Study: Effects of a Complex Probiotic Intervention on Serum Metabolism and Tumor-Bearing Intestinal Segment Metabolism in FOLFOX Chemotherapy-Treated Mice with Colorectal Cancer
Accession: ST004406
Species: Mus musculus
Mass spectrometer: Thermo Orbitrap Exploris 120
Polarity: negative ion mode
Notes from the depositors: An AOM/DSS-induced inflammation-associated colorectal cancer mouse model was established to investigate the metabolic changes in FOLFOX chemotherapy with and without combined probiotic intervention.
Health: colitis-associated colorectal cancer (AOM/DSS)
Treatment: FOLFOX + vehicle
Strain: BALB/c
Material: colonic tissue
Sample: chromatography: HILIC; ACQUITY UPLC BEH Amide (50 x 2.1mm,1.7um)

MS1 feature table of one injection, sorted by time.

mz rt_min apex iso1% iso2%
441.239 1.66 3.0e5 - -
818.592 1.66 3.0e5 - -
296.099 1.66 2.5e5 - -
163.061 1.66 2.4e5 - -
372.212 1.66 1.4e5 - -
84.620 1.67 6.3e5 - -
293.065 1.67 6.0e5 - -
365.232 1.67 5.4e5 22 -
257.088 1.67 3.9e5 - -
320.083 1.67 3.2e5 - -
815.626 1.67 2.4e5 55 -
817.642 1.67 1.5e5 - -
146.024 1.67 1.4e5 - -
149.045 1.67 1.3e5 - -
405.263 1.68 1.0e6 24 -
151.039 1.68 4.9e5 - -
295.061 1.68 4.0e5 - -
849.531 1.68 4.0e5 47 -
838.484 1.68 3.1e5 52 55
142.050 1.68 2.4e5 - -
811.466 1.68 2.1e5 43 86
134.047 1.68 1.8e5 - -
228.027 1.68 1.8e5 - -
275.031 1.68 1.8e5 - -
187.097 1.68 1.8e5 - -
107.050 1.68 1.7e5 - -
415.280 1.68 1.6e5 - -
381.096 1.68 1.6e5 - -
166.061 1.68 1.6e5 - -
226.030 1.68 1.2e5 - -
787.594 1.69 1.3e6 47 -
115.040 1.69 1.3e6 - -
792.584 1.69 1.1e6 51 -
390.194 1.69 7.3e5 15 -
790.570 1.69 5.7e5 - -
382.079 1.69 3.4e5 - -
253.048 1.69 3.1e5 - -
865.505 1.69 3.0e5 55 -
231.044 1.69 2.7e5 - -
795.493 1.69 2.6e5 56 65
197.056 1.69 2.6e5 - -
892.616 1.69 2.5e5 - -
828.620 1.69 2.1e5 - -
148.043 1.69 1.9e5 - -
835.511 1.69 1.9e5 - -
364.069 1.69 1.8e5 - -
112.003 1.69 1.6e5 - -
546.390 1.69 1.5e5 - -
831.620 1.69 1.5e5 - -
853.605 1.69 1.5e5 - -
236.104 1.69 1.2e5 - -
288.618 1.70 1.2e6 27 -
88.004 1.70 5.1e5 - -
822.511 1.70 4.0e5 58 -
775.594 1.70 3.9e5 42 -
453.153 1.70 3.0e5 - -
751.545 1.70 2.3e5 - -
837.594 1.70 2.0e5 - -
578.244 1.70 1.8e5 - -
778.570 1.70 1.5e5 55 -
185.056 1.70 1.4e5 - -
294.039 1.70 1.2e5 - -
735.518 1.71 5.2e5 61 -
84.951 1.71 3.4e5 - -
81.949 1.71 3.2e5 - -
131.071 1.71 1.5e5 - -
82.060 1.71 1.4e5 - -
222.037 1.71 1.2e5 - -
84.620 1.72 1.3e6 - -
361.123 1.72 1.0e6 15 -
84.732 1.72 5.5e5 - -
366.134 1.72 5.2e5 - -
518.359 1.72 3.7e5 35 -
177.040 1.72 3.6e5 - -
142.020 1.72 2.9e5 - -
846.557 1.72 2.5e5 52 -
845.556 1.72 2.5e5 - -
235.973 1.72 2.1e5 - -
786.575 1.72 1.7e5 - -
216.123 1.72 1.6e5 - -
891.570 1.72 1.6e5 - -
101.028 1.72 1.4e5 - -
800.589 1.73 1.5e6 46 13
803.588 1.73 1.1e6 55 -
805.600 1.73 1.1e6 39 43
843.582 1.73 7.7e5 47 -
146.027 1.73 7.0e5 - -
762.540 1.73 6.7e5 - -
859.555 1.73 4.9e5 38 -
687.545 1.73 4.0e5 45 -
723.518 1.73 3.1e5 44 34
875.574 1.73 3.1e5 51 -
97.040 1.73 2.9e5 - -
154.050 1.73 2.5e5 - -
616.469 1.73 2.1e5 - -
218.005 1.73 1.9e5 - -
630.375 1.73 1.8e5 - -
113.035 1.73 1.7e5 - -
903.591 1.73 1.4e5 - -
364.123 1.73 1.4e5 - -
322.113 1.73 1.3e5 - -
85.062 1.73 1.2e5 - -
747.563 1.75 1.3e6 42 12
626.344 1.75 5.6e5 29 -
979.629 1.75 5.0e5 65 -
750.539 1.75 4.1e5 - -
138.055 1.75 2.6e5 - -
158.060 1.75 2.4e5 - -
392.181 1.75 2.4e5 - -
566.380 1.75 2.1e5 - -
371.242 1.75 2.1e5 - -
162.022 1.75 1.9e5 - -
516.341 1.75 1.9e5 - -
154.947 1.75 1.5e5 - -
119.016 1.75 1.4e5 - -
604.322 1.75 1.3e5 - -
174.022 1.75 1.2e5 - -
490.328 1.76 1.2e6 26 -
605.318 1.76 7.6e5 30 -
578.300 1.76 4.9e5 33 -
733.547 1.76 4.2e5 - -
564.365 1.76 3.8e5 - -
359.066 1.76 2.4e5 - -
1166.876 1.76 2.2e5 - -
219.977 1.76 2.2e5 - -
148.007 1.76 2.1e5 - -
455.176 1.76 2.0e5 - -
172.957 1.76 1.7e5 - -
187.040 1.76 1.6e5 - -
929.512 1.76 1.4e5 - -
241.046 1.76 1.3e5 - -
155.001 1.77 1.1e6 - -
654.322 1.77 6.6e5 34 -
73.029 1.77 6.4e5 - -
547.274 1.77 6.2e5 - -
905.515 1.77 6.0e5 71 -
203.022 1.77 4.3e5 - -
478.328 1.77 3.9e5 - -
549.290 1.77 3.7e5 - -
563.248 1.77 3.4e5 - -
183.027 1.77 3.2e5 - -
388.087 1.77 3.1e5 - -
740.368 1.77 3.0e5 - -
727.412 1.77 2.7e5 - -
520.255 1.77 2.7e5 - -
565.265 1.77 2.7e5 - -
869.552 1.77 2.6e5 - -
522.272 1.77 2.5e5 - -
454.118 1.77 2.0e5 - -
340.059 1.77 1.9e5 - -
236.991 1.77 1.7e5 - -
434.237 1.77 1.6e5 - -
666.468 1.77 1.6e5 - -
113.024 1.77 1.4e5 - -
540.326 1.77 1.3e5 - -
488.312 1.78 1.6e6 28 -
528.308 1.78 8.1e5 - -
907.530 1.78 6.2e5 51 -
229.155 1.78 6.0e5 - -
527.309 1.78 5.4e5 - -
388.178 1.78 5.2e5 - -
656.337 1.78 4.9e5 - -
546.315 1.78 4.5e5 - -
581.319 1.78 4.3e5 - -
541.323 1.78 4.3e5 - -
386.075 1.78 4.3e5 - -
485.089 1.78 4.0e5 - -
560.273 1.78 4.0e5 - -
83.025 1.78 3.8e5 - -
486.296 1.78 3.8e5 - -
725.397 1.78 3.7e5 - -
554.299 1.78 3.1e5 - -
488.089 1.78 2.8e5 - -
423.153 1.78 2.6e5 - -
476.312 1.78 2.5e5 - -
189.112 1.78 2.0e5 - -
86.024 1.78 2.0e5 - -
562.290 1.78 1.8e5 - -
164.056 1.78 1.6e5 - -
356.170 1.78 1.3e5 - -
455.112 1.78 1.2e5 - -
599.259 1.79 1.2e6 30 -
615.233 1.79 1.0e6 31 -
909.544 1.79 7.8e5 57 -
572.239 1.79 7.5e5 - -
525.292 1.79 7.2e5 54 -
927.617 1.79 6.2e5 46 -
588.214 1.79 6.0e5 51 -
544.299 1.79 5.5e5 - -
925.600 1.79 5.1e5 48 -
392.118 1.79 4.9e5 - -
114.019 1.79 4.6e5 - -
1001.580 1.79 3.6e5 - -
121.029 1.79 3.5e5 - -
574.236 1.79 3.2e5 - -
272.095 1.79 2.7e5 - -
638.438 1.79 2.2e5 - -
227.201 1.79 2.0e5 - -
275.022 1.79 2.0e5 - -
120.020 1.79 2.0e5 - -
281.174 1.79 1.7e5 - -
913.576 1.79 1.6e5 - -
87.020 1.79 1.6e5 - -
98.395 1.80 6.6e5 - -
993.621 1.80 6.5e5 73 -
536.262 1.80 5.0e5 - -
999.567 1.80 4.9e5 - -
95.025 1.80 4.7e5 - -
200.092 1.80 4.6e5 - -
656.293 1.80 4.2e5 - -
202.025 1.80 4.0e5 - -
201.112 1.80 3.3e5 - -
1039.569 1.80 3.1e5 - -
1016.558 1.80 2.8e5 - -
98.506 1.80 2.6e5 - -
552.237 1.80 2.6e5 - -
84.009 1.80 1.7e5 - -
209.044 1.80 1.3e5 - -
128.572 1.81 1.3e6 - -
515.244 1.81 1.3e6 - -
293.175 1.81 1.2e6 21 -
704.295 1.81 8.8e5 - -
1033.621 1.81 8.4e5 90 -
214.108 1.81 7.1e5 - -
114.509 1.81 6.0e5 - -
1046.600 1.81 6.0e5 - -
512.268 1.81 5.6e5 - -
614.206 1.81 5.5e5 - -
907.406 1.81 4.6e5 - -
104.034 1.81 4.2e5 - -
672.270 1.81 3.9e5 - -
871.531 1.81 3.5e5 - -
128.568 1.81 3.5e5 - -
86.376 1.81 2.9e5 - -
243.134 1.81 2.9e5 - -
219.174 1.81 2.3e5 - -
248.972 1.81 2.2e5 - -
160.040 1.81 1.9e5 - -
297.242 1.81 1.8e5 - -
277.216 1.81 1.8e5 - -
641.087 1.81 1.8e5 - -
161.035 1.81 1.6e5 - -
975.571 1.82 1.1e6 55 -
1009.612 1.82 1.0e6 65 -
190.017 1.82 6.7e5 - -
247.111 1.82 6.6e5 - -
899.585 1.82 5.8e5 32 -
128.822 1.82 2.8e5 - -
989.527 1.82 2.4e5 77 -
95.280 1.82 1.5e5 - -
308.000 1.82 1.3e5 - -
109.040 1.83 1.0e6 - -
838.557 1.83 9.8e5 42 -
74.147 1.83 7.4e5 - -
499.276 1.83 4.4e5 - -
111.947 1.83 3.9e5 - -
832.508 1.83 3.8e5 - -
534.257 1.83 3.0e5 - -
1063.659 1.83 2.9e5 - -
652.310 1.83 2.7e5 - -
448.281 1.83 2.1e5 - -
241.045 1.83 1.7e5 - -
156.066 1.83 1.6e5 - -
148.040 1.83 1.5e5 - -
415.268 1.83 1.4e5 - -
612.313 1.84 1.5e6 29 -
688.297 1.84 1.1e6 - -
608.391 1.84 7.0e5 - -
610.296 1.84 6.9e5 - -
704.268 1.84 6.6e5 - -
806.495 1.84 6.3e5 41 -
973.554 1.84 5.6e5 37 -
210.016 1.84 5.5e5 - -
808.510 1.84 4.4e5 62 -
616.345 1.84 4.1e5 - -
231.991 1.84 4.0e5 - -
250.057 1.84 3.3e5 - -
249.087 1.84 2.7e5 - -
610.404 1.84 2.6e5 - -
186.088 1.84 2.4e5 - -
855.497 1.84 1.9e5 - -
97.004 1.84 1.8e5 - -
180.077 1.84 1.3e5 - -
1035.628 1.86 1.2e6 61 -
959.643 1.86 1.1e6 51 -
258.054 1.86 1.0e6 - -
476.277 1.86 9.9e5 - -
233.029 1.86 7.9e5 - -
628.308 1.86 6.4e5 36 -
275.008 1.86 5.5e5 - -
414.124 1.86 5.3e5 - -
321.049 1.86 5.1e5 - -
130.014 1.86 5.0e5 - -
434.266 1.86 4.0e5 - -
700.403 1.86 3.7e5 - -
699.382 1.86 3.2e5 - -
309.014 1.86 3.1e5 - -
179.031 1.86 2.9e5 - -
777.573 1.86 2.7e5 57 -
72.993 1.86 2.4e5 - -
272.070 1.86 2.1e5 - -
177.990 1.86 2.1e5 - -
986.557 1.86 1.8e5 - -
341.014 1.87 1.5e6 - -
250.950 1.87 1.3e6 - -
534.354 1.87 1.3e6 30 -
786.526 1.87 1.2e6 - -
100.004 1.87 9.9e5 - -
606.375 1.87 5.9e5 47 -
422.265 1.87 5.6e5 - -
686.386 1.87 5.4e5 - -
74.932 1.87 5.1e5 - -
119.034 1.87 5.1e5 - -
664.378 1.87 4.8e5 - -
587.356 1.87 4.6e5 - -
521.259 1.87 4.3e5 - -
756.390 1.87 4.2e5 - -
536.369 1.87 3.6e5 - -
779.588 1.87 3.2e5 - -
169.061 1.87 3.1e5 - -
261.090 1.87 3.0e5 - -
251.976 1.87 2.1e5 - -
389.289 1.87 1.9e5 - -
101.028 1.87 1.8e5 - -
831.498 1.87 1.7e5 - -
126.030 1.87 1.6e5 - -
194.056 1.87 1.5e5 - -
166.061 1.87 1.3e5 - -
508.339 1.88 1.2e6 33 -
556.317 1.88 8.3e5 - -
624.384 1.88 6.7e5 - -
621.386 1.88 6.5e5 - -
626.396 1.88 4.1e5 - -
628.399 1.88 4.0e5 - -
660.372 1.88 3.8e5 - -
670.356 1.88 3.6e5 - -
680.352 1.88 3.6e5 - -
158.082 1.88 3.5e5 - -
117.055 1.88 2.7e5 - -
1108.716 1.88 2.6e5 - -
704.361 1.88 1.9e5 - -
710.361 1.88 1.6e5 - -
74.024 1.88 1.5e5 - -
171.040 1.88 1.4e5 - -
568.360 1.89 9.8e5 38 -
241.057 1.89 6.8e5 - -
441.087 1.89 5.9e5 - -
658.356 1.89 4.4e5 - -
349.075 1.89 4.0e5 - -
457.061 1.89 3.4e5 - -
571.334 1.89 1.6e5 - -
432.222 1.90 1.1e6 34 -
788.418 1.90 1.1e6 47 -
281.050 1.90 9.9e5 - -
263.039 1.90 9.8e5 - -
352.123 1.90 9.1e5 - -
598.369 1.90 7.2e5 - -
280.066 1.90 7.1e5 - -
303.049 1.90 6.2e5 - -
1003.669 1.90 5.2e5 - -
494.323 1.90 4.1e5 - -
1001.653 1.90 4.0e5 - -
914.436 1.90 3.4e5 - -
223.038 1.90 3.1e5 - -
687.185 1.90 2.9e5 - -
825.398 1.91 1.3e6 39 12
1030.482 1.91 1.2e6 47 -
504.307 1.91 1.2e6 25 -
598.147 1.91 1.0e6 30 -
625.183 1.91 9.7e5 29 -
803.232 1.91 8.2e5 46 -
331.071 1.91 4.6e5 - -
786.402 1.91 4.3e5 - -
571.129 1.91 4.2e5 - -
573.106 1.91 3.8e5 - -
874.417 1.91 3.6e5 37 -
593.355 1.91 3.2e5 - -
305.046 1.91 3.1e5 - -
782.363 1.91 3.0e5 - -
995.600 1.91 2.1e5 - -
70.260 1.91 2.0e5 - -
791.591 1.91 1.8e5 - -
379.085 1.92 1.5e6 - -
852.434 1.92 1.5e6 59 20
530.299 1.92 1.2e6 36 40
1016.467 1.92 1.2e6 49 -
1079.685 1.92 8.2e5 66 -
189.055 1.92 6.9e5 - -
712.341 1.92 5.5e5 - -
743.407 1.92 4.2e5 - -
798.379 1.92 4.1e5 - -
502.291 1.92 3.2e5 - -
770.369 1.92 3.2e5 61 -
559.324 1.92 3.1e5 - -
786.343 1.92 3.0e5 - -
83.155 1.92 2.7e5 - -
669.333 1.92 2.6e5 - -
656.340 1.92 2.4e5 - -
188.055 1.92 2.0e5 - -
800.379 1.92 1.9e5 - -
